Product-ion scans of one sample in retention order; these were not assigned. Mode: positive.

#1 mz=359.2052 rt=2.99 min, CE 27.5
80.949 4
91.055 5
96.922 7
97.008 11
100.108 3
101.949 3
164.921 100
174.967 3
178.865 3
215.084 4
222.880 74
232.909 19
233.282 4
286.349 3
288.259 3
298.271 4
302.003 3
305.252 3

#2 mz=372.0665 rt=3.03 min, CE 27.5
67.896 25
82.945 28
90.977 68
97.006 66
97.088 28
98.985 72
144.023 25
174.992 87
261.277 30
266.199 25
277.813 28
283.263 42
289.996 32
327.078 100
348.680 28

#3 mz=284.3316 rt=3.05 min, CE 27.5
62.020 2
62.951 2
80.949 18
90.977 5
95.086 2
96.089 2
97.009 4
121.101 2
126.071 1
136.121 2
146.188 2
147.999 9
160.978 2
164.921 43
195.864 2
239.150 2
248.246 2
248.874 2
281.966 2
284.332 100

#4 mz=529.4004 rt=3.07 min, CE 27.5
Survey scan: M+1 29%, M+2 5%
86.097 4
184.074 100

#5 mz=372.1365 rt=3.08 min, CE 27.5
90.977 60
97.006 45
97.009 32
98.985 85
107.968 28
137.878 22
138.035 21
159.042 26
174.993 100
200.233 21
260.275 24
283.264 46
320.855 23
327.079 72

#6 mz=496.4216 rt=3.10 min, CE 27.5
86.097 4
89.060 2
184.074 100

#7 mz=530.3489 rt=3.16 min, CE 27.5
66.060 3
86.097 3
133.102 9
171.102 2
184.074 100
185.077 23

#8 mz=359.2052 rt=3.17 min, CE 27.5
65.968 40
83.987 4
90.977 4
91.055 7
96.922 3
97.006 11
106.916 3
120.856 4
128.949 3
141.027 4
147.998 3
164.921 100
222.879 58
232.908 14
276.731 4
290.866 3
332.980 4
342.215 6
354.675 4

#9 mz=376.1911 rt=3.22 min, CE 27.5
50.932 1
97.006 4
97.010 2
98.985 1
104.059 1
164.921 4
222.880 2
241.036 1
335.171 1
365.969 1
376.192 100

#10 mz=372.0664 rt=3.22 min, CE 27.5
55.053 7
65.888 100
88.058 7
90.977 9
91.058 13
97.006 18
97.009 17
98.985 33
105.057 7
107.967 8
128.126 7
150.191 7
174.993 16
251.001 15
286.011 12
327.078 30
357.284 8

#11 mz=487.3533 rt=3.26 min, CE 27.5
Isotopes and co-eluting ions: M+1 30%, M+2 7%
95.086 2
97.008 9
97.102 3
111.117 2
121.101 2
135.117 2
164.921 3
315.339 3
346.334 100
422.771 2

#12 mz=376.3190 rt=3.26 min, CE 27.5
95.859 2
97.008 8
98.985 3
164.921 6
199.176 2
222.750 2
261.763 2
309.745 2
374.453 2
376.319 100

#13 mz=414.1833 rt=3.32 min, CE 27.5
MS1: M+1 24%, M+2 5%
63.949 27
80.949 41
81.995 29
82.945 49
90.977 87
97.007 76
102.128 32
139.071 29
164.921 44
235.759 27
238.156 29
259.152 27
327.079 100
369.127 83

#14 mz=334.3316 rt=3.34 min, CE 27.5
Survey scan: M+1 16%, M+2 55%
57.071 27
60.030 12
65.918 100
65.920 86
69.071 18
71.086 31
80.949 33
82.946 25
85.102 34
89.060 37
90.977 17
97.008 57
145.949 15
164.944 14
175.199 14
197.779 15
215.128 18
218.836 14
262.227 16

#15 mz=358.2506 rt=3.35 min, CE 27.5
59.050 9
63.042 10
88.037 9
91.055 100
97.006 18
97.009 19
149.024 35
159.021 13
164.921 71
205.087 10
215.084 35
222.879 35
275.142 13
329.848 10

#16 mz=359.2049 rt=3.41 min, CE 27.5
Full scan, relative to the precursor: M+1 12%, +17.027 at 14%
55.910 4
76.057 5
90.977 6
91.055 7
96.922 6
97.007 13
135.117 4
149.024 5
164.921 100
222.880 69
232.908 19
233.952 4

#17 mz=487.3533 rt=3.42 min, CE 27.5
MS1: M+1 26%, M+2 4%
62.061 16
97.008 4
155.011 5
216.064 2
272.297 2
315.339 7
346.334 100
487.360 4

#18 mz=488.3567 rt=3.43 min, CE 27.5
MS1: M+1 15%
62.061 19
74.066 3
78.959 4
80.949 22
90.977 22
97.009 7
158.964 20
164.921 4
176.189 4
180.829 3
198.139 3
199.167 4
205.945 3
216.923 27
226.952 20
273.301 4
294.879 9
295.981 4
297.960 4
316.344 11
346.334 11
347.337 100

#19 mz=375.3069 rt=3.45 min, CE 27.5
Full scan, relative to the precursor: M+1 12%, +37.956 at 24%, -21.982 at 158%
56.079 3
90.977 6
92.125 3
97.008 12
98.048 3
98.906 3
145.107 3
164.921 28
189.041 3
198.819 3
222.879 6
234.180 3
306.852 19
316.202 3
375.307 100

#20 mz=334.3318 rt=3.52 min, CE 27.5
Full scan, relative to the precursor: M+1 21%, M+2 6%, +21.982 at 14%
55.967 34
57.071 77
71.086 73
73.029 62
76.084 33
84.013 38
89.060 75
97.006 86
97.009 100
97.066 29
112.858 34
164.921 53
184.114 37
303.733 36

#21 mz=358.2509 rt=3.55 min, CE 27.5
83.120 7
88.075 7
91.055 93
96.922 10
97.006 19
97.009 12
98.985 6
102.881 7
104.110 6
109.851 8
149.024 52
164.921 100
176.814 7
191.071 13
196.969 7
210.084 8
215.084 37
222.880 45
271.147 8
275.141 17
341.212 13
352.058 8

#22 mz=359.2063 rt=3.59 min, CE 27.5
164.921 6
222.880 3
257.154 4
341.212 100

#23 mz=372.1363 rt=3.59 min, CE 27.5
55.040 26
62.069 27
82.079 31
90.977 37
97.007 96
97.009 35
98.985 100
143.858 26
159.042 75
171.076 28
174.993 81
213.211 29
233.016 23
251.001 36
251.046 29
327.079 72

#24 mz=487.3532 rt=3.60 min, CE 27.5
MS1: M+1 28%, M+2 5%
62.061 19
66.027 29
76.888 2
86.110 2
90.860 3
97.007 9
97.010 3
149.133 3
155.011 4
164.921 3
272.297 3
304.799 2
315.200 2
315.340 5
346.334 100
349.954 3
374.896 3
377.424 3
393.063 3
413.496 3

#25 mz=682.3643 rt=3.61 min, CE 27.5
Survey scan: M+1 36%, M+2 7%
77.871 6
87.013 6
97.007 32
158.876 5
212.985 6
216.923 47
226.942 6
226.952 27
255.100 6
268.702 6
314.044 6
393.089 6
408.895 7
422.426 7
447.762 7
478.750 7
515.304 6
525.181 26
581.244 100
637.304 29
648.972 8

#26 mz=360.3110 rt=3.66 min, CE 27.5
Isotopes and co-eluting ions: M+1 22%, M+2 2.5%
59.013 2
65.926 4
65.928 31
68.023 3
80.949 4
97.008 8
148.935 3
164.921 22
183.887 2
212.959 2
224.877 12
232.909 3
233.870 2
251.079 2
258.157 5
312.743 3
327.191 4
342.215 100

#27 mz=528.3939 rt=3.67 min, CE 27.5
60.082 4
66.069 3
66.071 18
80.949 3
86.097 7
89.061 4
97.005 2
97.008 5
104.108 77
184.074 100
345.328 3
510.385 8
528.394 8

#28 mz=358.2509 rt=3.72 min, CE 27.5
56.941 6
59.020 6
73.029 7
90.977 13
91.055 100
97.005 12
97.009 30
122.957 7
145.006 7
149.024 48
159.021 9
164.921 81
172.112 7
205.087 7
215.084 32
222.880 41
232.908 11
275.141 16
283.897 8
283.913 8
302.182 8
358.246 21

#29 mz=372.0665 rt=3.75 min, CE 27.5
90.977 80
91.058 24
97.008 68
98.985 100
174.993 73
250.999 36
312.345 26
327.078 61
370.146 29

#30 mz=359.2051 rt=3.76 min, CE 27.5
65.996 22
91.055 2
97.008 7
150.027 3
164.921 51
222.880 29
231.930 2
232.909 7
257.154 6
290.246 2
326.188 2
341.190 3
341.212 100

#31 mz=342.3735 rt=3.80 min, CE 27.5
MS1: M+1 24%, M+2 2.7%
57.071 1
80.949 8
90.092 1
90.977 4
97.008 4
131.983 1
164.921 4
275.996 1
301.142 1
306.854 1
342.374 100

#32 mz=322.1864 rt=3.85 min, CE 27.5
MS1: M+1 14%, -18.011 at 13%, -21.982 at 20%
72.946 37
97.005 48
97.008 100
111.859 41
151.097 54
157.050 86
180.895 49
187.097 76
228.018 40

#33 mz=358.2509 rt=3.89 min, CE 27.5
58.071 9
90.978 16
91.055 94
91.076 8
96.922 9
97.006 21
97.009 21
116.901 9
149.024 48
159.021 16
164.921 100
186.809 8
191.070 10
204.136 8
209.082 9
215.084 46
222.879 56
232.909 13
241.082 8
250.106 9
275.142 19
308.002 8

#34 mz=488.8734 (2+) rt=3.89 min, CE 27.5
80.949 38
90.977 38
97.008 13
148.711 4
158.964 55
168.779 4
180.895 4
197.830 4
216.923 100
226.952 91
234.745 4
260.894 4
294.879 6
352.836 6
378.637 4
434.666 4
604.004 4
749.854 4
781.506 4
868.957 4
897.418 5
905.761 5

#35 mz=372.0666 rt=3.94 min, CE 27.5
53.988 14
62.977 14
65.936 100
65.938 77
66.072 13
71.061 17
82.946 32
90.977 23
96.043 13
97.006 45
98.985 51
107.967 17
174.993 50
251.002 13
327.078 39
332.981 14
359.178 15

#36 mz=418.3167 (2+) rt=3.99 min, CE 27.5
65.858 100
80.949 8
84.226 8
90.790 8
90.977 11
97.006 20
97.009 13
102.331 7
122.334 8
128.480 8
164.921 35
186.066 8
211.224 8
222.879 16
224.876 20
232.908 11
282.835 17
292.864 9
376.173 9
594.721 9
762.560 8
796.695 9

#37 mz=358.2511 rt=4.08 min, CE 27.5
57.071 12
74.097 7
90.977 9
91.055 87
96.923 9
97.009 30
102.062 7
105.084 6
129.834 7
149.024 33
159.021 7
164.921 100
178.095 11
215.084 47
222.880 45
223.076 6
232.909 21
249.719 7
275.140 12

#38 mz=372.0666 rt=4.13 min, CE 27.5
54.927 22
64.062 26
97.008 78
98.985 100
114.930 24
126.877 23
133.028 20
160.062 23
174.992 50
188.128 24
213.824 23
251.000 35
327.079 84

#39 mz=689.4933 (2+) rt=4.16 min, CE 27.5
97.005 5
97.008 7
97.102 7
102.068 5
111.117 5
117.092 18
121.123 4
131.071 7
133.086 100
134.090 3
149.118 7
155.099 3
161.118 4
175.097 4
177.113 42
199.126 8
216.923 4
219.123 5
221.139 11
226.952 4
283.176 7
353.218 3

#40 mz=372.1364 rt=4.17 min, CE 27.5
60.082 24
90.977 55
97.007 71
98.985 62
107.967 27
127.941 23
143.955 23
168.019 22
174.993 100
227.012 26
327.078 58
352.769 26

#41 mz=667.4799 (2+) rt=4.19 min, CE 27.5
97.008 6
97.102 7
102.068 8
107.071 4
111.117 7
117.092 15
124.081 5
131.071 7
133.086 100
135.102 3
149.118 13
155.099 5
161.117 3
175.097 5
177.113 40
199.126 9
221.139 9
265.165 4
283.176 4
327.202 4
357.337 3
785.404 3

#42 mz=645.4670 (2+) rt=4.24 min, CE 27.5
89.060 93
97.007 7
97.102 5
102.068 5
111.117 3
117.091 11
121.123 5
124.081 5
131.071 8
133.086 100
149.118 11
155.099 6
158.965 2
177.112 39
199.126 7
221.139 10
226.952 3
283.175 5
313.310 3
327.202 3
353.217 3
373.212 8

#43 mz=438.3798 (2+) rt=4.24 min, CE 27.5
66.568 7
66.570 8
71.086 4
80.949 6
89.060 67
90.977 4
97.006 5
107.071 7
107.967 4
133.086 86
149.118 7
151.097 8
155.011 7
158.964 5
164.921 12
177.112 17
195.123 8
216.923 5
226.952 4
232.909 4
234.904 5
239.149 100

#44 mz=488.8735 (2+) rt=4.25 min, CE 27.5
80.949 40
90.977 43
97.006 10
97.009 6
107.330 4
148.936 4
158.964 58
183.655 3
198.957 4
216.923 100
224.355 3
224.658 3
226.952 88
285.842 3
294.879 7
311.159 3
405.787 3
433.125 4
497.216 3
539.521 4
913.219 4
915.368 4

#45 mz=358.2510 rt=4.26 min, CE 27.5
60.959 6
73.915 7
78.072 7
91.055 86
96.923 8
97.007 33
128.165 7
149.024 56
159.021 14
164.921 100
191.071 11
197.138 9
209.081 8
215.083 42
220.876 8
222.879 44
232.908 16
275.141 19

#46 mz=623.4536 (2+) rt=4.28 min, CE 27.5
87.045 16
89.060 96
97.006 7
97.102 5
102.068 7
107.071 4
111.117 3
117.091 14
121.123 4
124.081 10
131.071 9
133.086 100
146.094 5
149.117 13
155.099 8
161.117 3
168.107 3
175.097 5
177.112 40
199.126 5
221.139 10
283.175 5

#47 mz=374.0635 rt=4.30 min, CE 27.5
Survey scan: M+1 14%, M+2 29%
50.919 8
65.997 100
90.926 7
90.977 19
97.008 30
98.985 31
174.992 13
176.989 12
199.966 8
245.081 7
245.118 12
301.180 27
304.845 9
341.210 8

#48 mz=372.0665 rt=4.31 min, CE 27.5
52.985 8
66.040 100
82.946 14
90.881 8
90.977 24
91.058 11
97.008 33
98.985 25
107.967 16
113.888 8
164.921 11
167.851 7
174.993 28
266.120 9
321.304 9
327.078 21
365.428 9

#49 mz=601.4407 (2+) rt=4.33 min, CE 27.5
85.102 15
87.045 16
89.060 100
97.006 5
97.009 4
97.102 5
102.068 4
107.071 5
111.117 5
117.091 11
124.081 6
131.070 7
133.086 92
134.090 4
149.118 10
155.099 7
175.097 4
177.113 41
199.126 8
221.139 10
283.176 6
327.202 4

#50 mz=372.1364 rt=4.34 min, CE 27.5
82.946 29
90.977 50
91.058 100
97.008 41
98.985 63
107.967 30
133.105 17
141.006 14
174.993 42
251.001 23
286.009 33
327.078 46
346.068 14
356.073 18
358.081 14

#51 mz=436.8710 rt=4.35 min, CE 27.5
57.071 4
61.977 2
68.902 2
71.086 5
89.060 3
96.866 2
96.922 8
97.006 13
107.984 2
118.111 2
149.024 14
150.027 4
164.921 63
167.034 7
174.938 2
185.130 2
209.081 3
232.908 100
263.714 3
300.896 12
424.752 3

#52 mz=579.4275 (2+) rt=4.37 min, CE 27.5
80.055 4
83.086 5
85.102 18
87.045 14
89.060 100
97.006 5
97.009 4
97.102 8
102.068 7
111.117 3
117.091 12
124.081 6
131.071 5
133.086 94
149.118 11
155.100 4
164.921 4
175.097 4
177.113 47
199.126 8
221.139 12
265.164 3

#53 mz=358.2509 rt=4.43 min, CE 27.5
81.109 7
90.977 9
91.055 83
97.009 16
149.024 56
159.021 11
164.921 100
191.070 8
209.082 11
215.084 43
222.880 58
229.157 8
232.909 14
258.162 9
275.142 11

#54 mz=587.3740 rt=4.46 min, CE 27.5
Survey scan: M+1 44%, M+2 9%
57.071 4
59.035 3
97.007 7
401.176 2
419.186 11
475.249 100
531.312 59

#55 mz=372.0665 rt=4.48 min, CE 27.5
60.082 26
82.946 34
90.977 53
91.058 31
97.005 23
97.008 73
98.985 94
107.967 43
142.137 23
147.065 27
158.919 23
164.921 23
174.992 100
187.948 25
235.051 30
253.109 24
278.307 24
321.788 25
327.079 100
355.665 24

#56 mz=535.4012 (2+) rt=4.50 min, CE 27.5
80.055 4
83.086 4
85.102 17
87.045 9
89.060 100
97.006 6
97.102 7
102.068 8
105.071 3
107.071 4
117.092 8
124.081 6
131.071 7
133.086 86
146.094 4
149.117 14
155.099 7
168.107 4
177.113 32
199.126 7
221.139 9
283.176 4

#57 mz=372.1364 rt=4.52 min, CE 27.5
56.060 35
60.082 38
82.946 46
90.977 33
91.055 37
91.058 45
97.006 71
97.009 55
98.985 84
107.967 56
116.902 32
129.055 42
133.142 30
158.965 44
160.847 32
174.993 87
184.950 27
212.164 30
214.247 32
303.021 33
327.079 100

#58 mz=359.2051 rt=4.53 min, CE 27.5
56.906 3
81.890 3
86.880 3
91.055 12
96.923 5
97.008 16
127.071 3
153.046 4
164.921 100
222.880 63
232.908 22
298.158 3
341.212 23

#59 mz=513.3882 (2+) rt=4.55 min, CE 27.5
71.086 15
73.029 4
73.066 5
80.055 5
85.102 14
87.045 15
89.060 100
91.076 4
97.007 8
97.102 5
102.068 8
105.071 4
107.071 6
117.092 7
124.081 5
131.071 8
133.086 97
149.118 15
155.099 5
177.113 35
199.126 4
221.139 9

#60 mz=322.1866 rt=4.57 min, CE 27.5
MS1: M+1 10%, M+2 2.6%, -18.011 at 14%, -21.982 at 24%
97.007 77
97.009 27
129.055 44
131.928 27
134.128 30
151.097 38
157.050 54
174.212 29
187.097 100

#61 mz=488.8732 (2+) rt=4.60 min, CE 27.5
71.661 3
80.949 36
90.977 40
97.007 6
105.313 3
158.964 56
164.921 4
166.171 3
198.958 5
203.133 3
213.945 3
216.923 89
225.749 3
225.860 3
226.952 100
239.430 3
345.642 4
448.926 4
594.342 4
706.227 5
781.490 3
935.123 3

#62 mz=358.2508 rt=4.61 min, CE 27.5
81.943 7
89.872 8
91.055 100
96.922 8
97.006 12
118.103 8
131.922 8
149.024 44
159.021 9
164.921 96
190.167 8
191.070 9
215.084 51
222.880 53
232.909 15
249.303 8
275.141 16

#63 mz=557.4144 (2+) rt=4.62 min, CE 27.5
80.949 31
85.102 15
87.045 16
89.060 100
90.977 35
97.008 28
117.091 11
133.086 79
134.090 10
149.118 14
158.964 40
159.343 10
177.113 40
216.923 80
226.952 88
283.173 9
626.841 10
709.721 10
745.064 10
750.760 11
893.156 10
1092.537 12

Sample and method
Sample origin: Homo sapiens
MS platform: Thermo Q Exactive Orbitrap
Run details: method: ACN phase; reversed phase C18; positive mode; extract: ACN phase; material: Adipocyte spheroids; treatment: adipogenic differentiation cocktail; time: day 19; strain: TERT-hWA
Data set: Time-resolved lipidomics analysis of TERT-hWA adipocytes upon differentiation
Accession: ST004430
